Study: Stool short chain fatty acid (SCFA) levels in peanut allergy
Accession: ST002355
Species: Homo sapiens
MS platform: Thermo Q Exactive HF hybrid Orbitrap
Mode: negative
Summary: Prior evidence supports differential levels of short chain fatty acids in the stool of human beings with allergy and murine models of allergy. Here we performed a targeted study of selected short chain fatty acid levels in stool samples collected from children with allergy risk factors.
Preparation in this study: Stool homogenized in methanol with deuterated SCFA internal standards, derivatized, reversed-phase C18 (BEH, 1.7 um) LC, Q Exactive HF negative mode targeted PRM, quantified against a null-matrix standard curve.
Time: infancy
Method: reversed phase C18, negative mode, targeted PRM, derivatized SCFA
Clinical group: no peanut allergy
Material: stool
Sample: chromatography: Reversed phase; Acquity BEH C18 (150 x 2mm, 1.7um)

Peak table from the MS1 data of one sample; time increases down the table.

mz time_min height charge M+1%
475.9891 5.18 3.5e4 1 15
174.9142 5.18 2.5e4 - -
389.0253 5.18 1.8e4 - -
235.8613 5.18 1.5e4 - -
323.0346 5.18 1.4e4 - -
180.9291 5.18 1.2e4 - -
363.0039 5.18 7.1e3 - -
423.8434 5.18 5.9e3 - -
217.9586 5.18 5.6e3 - -
377.0719 5.19 3.3e4 1 18
361.0465 5.19 2.5e4 - -
397.9727 5.19 1.5e4 - -
367.0430 5.19 1.0e4 - -
365.0041 5.19 1.0e4 - -
166.0138 5.19 8.1e3 - -
383.0284 5.19 8.0e3 - -
391.0225 5.19 6.8e3 - -
290.8737 5.19 6.8e3 - -
381.0150 5.19 6.5e3 - -
416.8473 5.19 6.5e3 - -
383.0084 5.19 6.3e3 - -
264.9095 5.19 5.7e3 - -
163.0393 5.19 5.4e3 - -
467.0414 5.19 2.9e4 1 18
348.0566 5.19 2.2e4 - -
387.9441 5.19 1.0e4 - -
396.9542 5.19 1.0e4 - -
416.0445 5.19 7.5e3 - -
430.9913 5.19 7.4e3 - -
341.9061 5.19 5.9e3 - -
343.0051 5.19 5.6e3 - -
154.9457 5.19 5.4e3 - -
361.9675 5.20 2.8e4 - -
450.9959 5.20 7.4e3 - -
197.0427 5.20 6.4e3 - -
214.9702 5.20 6.1e3 - -
186.8876 5.20 5.8e3 - -
271.9245 5.20 5.7e3 - -
264.9285 5.20 5.4e3 - -
259.9196 5.20 6.6e3 - -
434.8736 5.20 6.4e3 - -
207.9758 5.20 5.9e3 - -
243.0102 5.20 6.9e3 - -
158.0144 5.20 6.7e3 - -
303.9323 5.20 6.4e3 - -
327.8599 5.20 5.2e3 - -
182.9212 5.21 1.7e4 - -
268.1134 5.21 1.6e4 - -
355.8557 5.21 7.6e3 - -
410.8128 5.21 6.1e3 - -
492.8063 5.21 5.9e3 - -
185.9156 5.21 5.4e3 - -
292.0944 5.21 5.1e3 - -
198.9223 5.21 6.5e3 - -
190.9041 5.21 6.1e3 - -
274.9606 5.21 5.5e3 - -
287.9130 5.21 5.0e3 - -
272.9445 5.22 7.0e3 - -
192.9323 5.22 6.5e3 - -
414.8905 5.22 5.9e3 - -
281.8551 5.22 5.3e3 - -
174.9963 5.22 2.4e4 - -
354.8963 5.22 6.3e3 - -
420.2736 5.23 3.0e4 1 21
265.0945 5.23 2.7e4 - -
366.8879 5.23 9.8e3 - -
369.9222 5.23 6.9e3 - -
316.8970 5.23 6.1e3 - -
272.0351 5.23 5.7e3 - -
482.8122 5.23 5.1e3 - -
235.9901 5.23 1.5e4 - -
181.0156 5.23 1.2e4 - -
400.9098 5.23 7.4e3 - -
226.9006 5.23 7.1e3 - -
197.0427 5.23 5.6e3 - -
231.9555 5.23 5.4e3 - -
276.9799 5.23 5.2e3 - -
303.9378 5.23 5.1e3 - -
250.8842 5.23 5.1e3 - -
328.0903 5.23 7.5e3 - -
333.8957 5.23 6.8e3 - -
383.8519 5.23 5.1e3 - -
288.9149 5.23 5.1e3 - -
289.8905 5.23 5.1e3 - -
251.0787 5.24 1.8e4 - -
356.9245 5.24 5.9e3 - -
317.8925 5.24 5.7e3 - -
460.8574 5.24 5.1e3 - -
266.9902 5.24 5.0e3 - -
314.8743 5.25 5.2e3 - -
222.9194 5.25 5.1e3 - -
182.9211 5.25 1.6e4 - -
236.9122 5.25 6.7e3 - -
185.0426 5.25 5.4e3 - -
199.9209 5.25 5.1e3 - -
184.9181 5.27 6.9e3 - -
172.8673 5.28 6.1e3 - -
199.8992 5.28 1.2e4 - -
151.0392 5.28 6.0e3 - -
215.9263 5.28 5.2e3 - -
423.8434 5.29 6.9e3 - -
433.8372 5.29 5.0e3 - -
362.9415 5.29 8.8e3 - -
365.9025 5.29 7.0e3 - -
232.7639 5.29 5.7e3 - -
280.9386 5.29 5.1e3 - -
330.0866 5.29 3.2e4 - -
350.0611 5.29 7.0e3 - -
270.9488 5.29 6.1e3 - -
165.9299 5.29 6.0e3 - -
264.9288 5.29 5.7e3 - -
362.0976 5.30 3.3e4 1 18
408.1030 5.30 1.8e4 - -
418.8464 5.30 7.7e3 - -
244.9603 5.30 7.3e3 - -
227.9666 5.30 6.3e3 - -
284.9322 5.30 6.2e3 - -
177.9516 5.30 5.1e3 - -
207.9758 5.30 5.0e3 - -
215.0096 5.30 2.9e4 - -
332.0838 5.30 1.3e4 - -
325.9068 5.30 6.2e3 - -
259.9195 5.30 6.2e3 - -
481.8773 5.30 5.8e3 - -
410.8130 5.30 5.5e3 - -
186.8875 5.30 5.4e3 - -
172.9407 5.31 2.8e4 - -
237.9561 5.31 5.2e3 - -
483.2693 5.32 9.6e3 - -
345.8646 5.32 6.0e3 - -
456.2505 5.33 1.2e4 - -
488.2610 5.33 9.6e3 - -
182.9211 5.34 1.5e4 - -
235.8622 5.34 1.4e4 - -
242.8764 5.34 7.5e3 - -
158.0144 5.34 6.3e3 - -
363.8763 5.34 5.5e3 - -
255.9220 5.34 8.8e3 - -
264.8725 5.34 5.2e3 - -
163.8967 5.34 5.0e3 - -
353.2027 5.35 1.9e4 - -
359.8530 5.35 6.3e3 - -
224.8828 5.35 5.3e3 - -
433.8372 5.35 5.1e3 - -
180.8129 5.35 9.2e3 - -
228.9635 5.35 8.6e3 - -
236.9122 5.35 8.0e3 - -
166.0138 5.35 7.4e3 - -
323.9095 5.35 6.7e3 - -
288.9148 5.35 5.4e3 - -
359.1479 5.35 1.9e4 - -
180.9290 5.35 1.2e4 - -
174.9980 5.36 9.5e3 - -
422.9454 5.36 6.7e3 - -
323.9386 5.36 6.4e3 - -
168.9052 5.36 5.5e3 - -
380.9233 5.36 5.2e3 - -
174.9146 5.36 2.5e4 - -
382.1065 5.36 1.1e4 - -
228.9940 5.36 6.1e3 - -
348.8595 5.36 5.6e3 - -
333.0821 5.37 2.6e4 - -
304.0901 5.37 2.3e4 - -
336.1010 5.37 1.5e4 - -
413.1798 5.37 9.3e3 - -
306.0872 5.37 9.1e3 - -
249.9050 5.37 6.7e3 - -
352.9198 5.37 6.7e3 - -
301.0791 5.37 6.6e3 - -
292.8706 5.37 6.1e3 - -
265.9280 5.37 5.3e3 - -
261.9199 5.37 5.2e3 - -
361.9854 5.37 1.7e4 - -
182.9210 5.37 1.6e4 - -
199.8992 5.37 1.1e4 - -
276.9224 5.37 6.7e3 - -
166.9260 5.38 1.5e4 - -
283.0873 5.38 9.4e3 - -
365.0041 5.38 8.2e3 - -
367.0018 5.38 6.3e3 - -
274.9605 5.38 5.7e3 - -
303.9323 5.38 5.1e3 - -
174.9966 5.38 2.5e4 - -
379.0876 5.38 2.0e4 - -
362.9935 5.38 8.9e3 - -
310.1049 5.38 7.2e3 - -
254.9417 5.38 6.7e3 - -
366.8879 5.38 6.7e3 - -
395.9618 5.38 6.1e3 - -
249.0304 5.38 5.6e3 - -
295.9056 5.38 5.4e3 - -
232.7636 5.38 5.4e3 - -
368.0965 5.39 1.1e4 - -
363.9832 5.39 1.1e4 - -
278.9713 5.39 7.6e3 - -
266.0916 5.39 7.4e3 - -
341.0774 5.39 6.1e3 - -
317.8925 5.39 5.7e3 - -
226.9004 5.39 5.2e3 - -
154.9457 5.39 5.9e3 - -
184.9498 5.39 5.5e3 - -
240.9247 5.39 5.2e3 - -
351.1063 5.39 1.2e4 - -
290.8738 5.39 6.1e3 - -
199.9209 5.39 5.5e3 - -
287.9130 5.39 5.1e3 - -
174.9334 5.39 5.1e3 - -
160.9147 5.39 5.0e3 - -
308.9123 5.39 5.0e3 - -
235.9906 5.40 1.4e4 - -
168.9232 5.40 8.4e3 - -
155.8733 5.40 6.5e3 - -
190.9041 5.40 6.0e3 - -
172.0974 5.40 8.6e3 - -
237.9561 5.40 5.8e3 - -
181.0157 5.41 1.3e4 - -
343.8939 5.41 8.7e3 - -
318.8753 5.41 6.4e3 - -
259.9195 5.41 6.4e3 - -
434.8736 5.41 5.6e3 - -
468.8973 5.43 7.2e3 - -
177.9517 5.43 6.0e3 - -
244.8882 5.43 5.8e3 - -
174.9141 5.43 2.4e4 - -
235.8612 5.43 1.3e4 - -
224.8829 5.43 5.8e3 - -
222.9194 5.43 5.8e3 - -
276.9225 5.43 5.0e3 - -
282.1099 5.44 6.3e3 - -
231.8712 5.44 5.1e3 - -
278.9713 5.45 7.0e3 - -
158.0144 5.45 5.7e3 - -
182.9211 5.45 1.6e4 - -
178.9935 5.45 6.4e3 - -
192.8900 5.46 5.6e3 - -
207.0118 5.46 7.9e3 - -
463.8965 5.46 7.4e3 - -
320.8913 5.46 7.1e3 - -
227.9667 5.46 6.4e3 - -
447.9100 5.46 6.3e3 - -
300.9195 5.46 5.8e3 - -
272.9445 5.46 5.7e3 - -
488.8949 5.47 7.0e3 - -
295.8821 5.47 5.3e3 - -
174.9964 5.47 2.4e4 - -
180.0836 5.47 1.4e4 - -
235.9902 5.47 1.3e4 - -
187.0971 5.47 8.0e3 - -
318.9525 5.47 7.5e3 - -
283.9296 5.47 5.9e3 - -
271.9246 5.47 5.8e3 - -
225.0646 5.47 5.5e3 - -
193.9262 5.47 5.1e3 - -
292.0555 5.47 3.0e4 - -
320.9586 5.47 1.3e4 - -
368.9906 5.47 5.9e3 - -
276.9800 5.47 5.8e3 - -
433.8374 5.47 5.3e3 - -
287.0636 5.48 3.2e4 - -
260.0446 5.48 1.4e4 - -
348.1317 5.48 1.1e4 - -
322.9564 5.48 7.0e3 - -
338.0611 5.48 5.8e3 - -
189.0527 5.48 5.1e3 - -
271.9022 5.48 5.0e3 - -
262.0417 5.48 6.8e3 - -
296.8825 5.48 6.3e3 - -
244.8882 5.48 6.0e3 - -
265.9279 5.48 5.2e3 - -
288.9150 5.49 6.6e3 - -
231.9555 5.49 6.0e3 - -
183.9126 5.49 6.0e3 - -
190.9041 5.49 5.0e3 - -
294.1100 5.50 1.3e4 - -
166.0138 5.50 7.6e3 - -
217.0213 5.50 7.4e3 - -
249.0320 5.50 7.1e3 - -
192.9706 5.50 6.8e3 - -
481.8772 5.50 6.4e3 - -
281.9355 5.50 6.0e3 - -
215.9263 5.50 5.7e3 - -
228.9028 5.50 1.2e4 - -
421.8426 5.50 6.4e3 - -
174.9144 5.51 2.5e4 - -
196.9463 5.51 1.0e4 - -
414.8904 5.51 7.6e3 - -
277.9360 5.51 6.4e3 - -
195.0634 5.51 5.8e3 - -
207.9758 5.51 5.3e3 - -
334.8809 5.51 5.3e3 - -
222.9194 5.51 5.0e3 - -
173.0813 5.51 2.3e4 - -
294.0348 5.51 2.2e4 - -
235.8617 5.51 1.3e4 - -
336.1319 5.51 8.1e3 - -
298.8877 5.51 5.0e3 - -
324.9642 5.52 1.4e4 - -
324.9429 5.52 5.7e3 - -
359.8530 5.52 5.6e3 - -
218.0150 5.52 2.7e4 - -
339.9122 5.52 8.1e3 - -
174.9982 5.52 7.3e3 - -
316.9326 5.52 7.2e3 - -
327.8974 5.52 5.9e3 - -
434.8734 5.52 5.8e3 - -
151.0392 5.52 5.7e3 - -
314.9355 5.53 1.7e4 - -
207.8773 5.53 6.2e3 - -
248.9096 5.53 5.9e3 - -
354.8970 5.53 5.9e3 - -
228.9940 5.53 5.5e3 - -
261.8927 5.53 5.4e3 - -
365.9027 5.53 5.4e3 - -
181.0379 5.53 3.0e4 - -
180.8128 5.53 7.5e3 - -
308.9074 5.53 7.5e3 - -
264.9288 5.53 6.9e3 - -
173.1178 5.53 5.5e3 - -
361.0909 5.53 5.5e3 - -
280.9276 5.53 1.1e4 - -
469.9136 5.53 5.9e3 - -
277.9401 5.54 3.6e4 - -
345.8646 5.54 5.8e3 - -
179.0331 5.54 5.6e3 - -
304.9069 5.54 1.1e4 - -
306.9037 5.54 8.2e3 - -
492.8061 5.54 6.1e3 - -
287.9130 5.55 6.9e3 - -
207.0509 5.55 6.7e3 - -
411.8554 5.55 6.6e3 - -
323.9007 5.55 6.6e3 - -
290.8737 5.55 6.3e3 - -
325.9067 5.55 5.0e3 - -
392.9520 5.56 1.4e4 - -
294.0736 5.56 9.7e3 - -
316.0167 5.56 8.5e3 - -
380.9232 5.56 5.5e3 - -
215.0096 5.56 2.9e4 - -
180.0836 5.56 2.5e4 - -
318.9524 5.56 8.7e3 - -
276.0573 5.56 2.4e4 - -
334.9744 5.56 2.1e4 - -
279.9379 5.56 1.9e4 - -
337.9802 5.56 1.9e4 - -
235.9902 5.56 1.3e4 - -
365.8893 5.56 1.2e4 - -
182.9211 5.56 1.2e4 - -
460.8574 5.56 5.1e3 - -
174.9964 5.57 2.4e4 - -
336.9723 5.57 1.6e4 - -
443.8315 5.57 7.3e3 - -
243.0109 5.57 7.3e3 - -
248.9095 5.57 6.3e3 - -
267.8482 5.57 5.1e3 - -
335.9823 5.57 2.7e4 - -
374.0587 5.57 1.5e4 - -
450.9940 5.57 1.1e4 - -
279.1101 5.57 8.9e3 - -
429.0117 5.57 7.6e3 - -
474.0446 5.57 6.5e3 - -
249.9050 5.57 6.5e3 - -
276.9225 5.57 6.1e3 - -
163.0393 5.57 6.0e3 - -
372.9775 5.57 5.8e3 - -
316.0612 5.58 1.3e4 - -
333.8949 5.58 6.5e3 - -
250.8843 5.58 5.0e3 - -
368.0416 5.58 1.2e4 - -
234.9342 5.58 8.5e3 - -
234.0521 5.59 2.2e4 - -
239.0804 5.59 1.7e4 - -
315.0587 5.59 1.3e4 - -
206.0568 5.59 1.3e4 - -
307.0744 5.59 1.3e4 - -
486.9552 5.59 1.1e4 - -
208.0725 5.59 9.7e3 - -
405.0282 5.59 8.3e3 - -
235.8634 5.59 7.6e3 - -
356.9245 5.59 5.5e3 - -
152.0457 5.59 5.5e3 - -
352.0767 5.59 2.8e4 - -
253.0599 5.59 2.8e4 - -
450.0087 5.59 2.0e4 - -
404.0030 5.59 2.0e4 - -
410.0201 5.59 2.0e4 - -
442.9912 5.59 1.7e4 - -
383.0063 5.59 1.6e4 - -
350.0304 5.59 1.4e4 - -
336.0155 5.59 1.3e4 - -
379.2105 5.59 9.2e3 - -
225.0618 5.59 8.2e3 - -
371.9922 5.59 6.8e3 - -
445.9968 5.59 5.9e3 - -
318.0098 5.59 5.2e3 - -
337.0407 5.60 2.5e4 - -
456.0256 5.60 2.2e4 - -
418.9677 5.60 1.9e4 - -
378.0092 5.60 1.8e4 - -
372.0124 5.60 1.3e4 - -
464.9729 5.60 8.3e3 - -
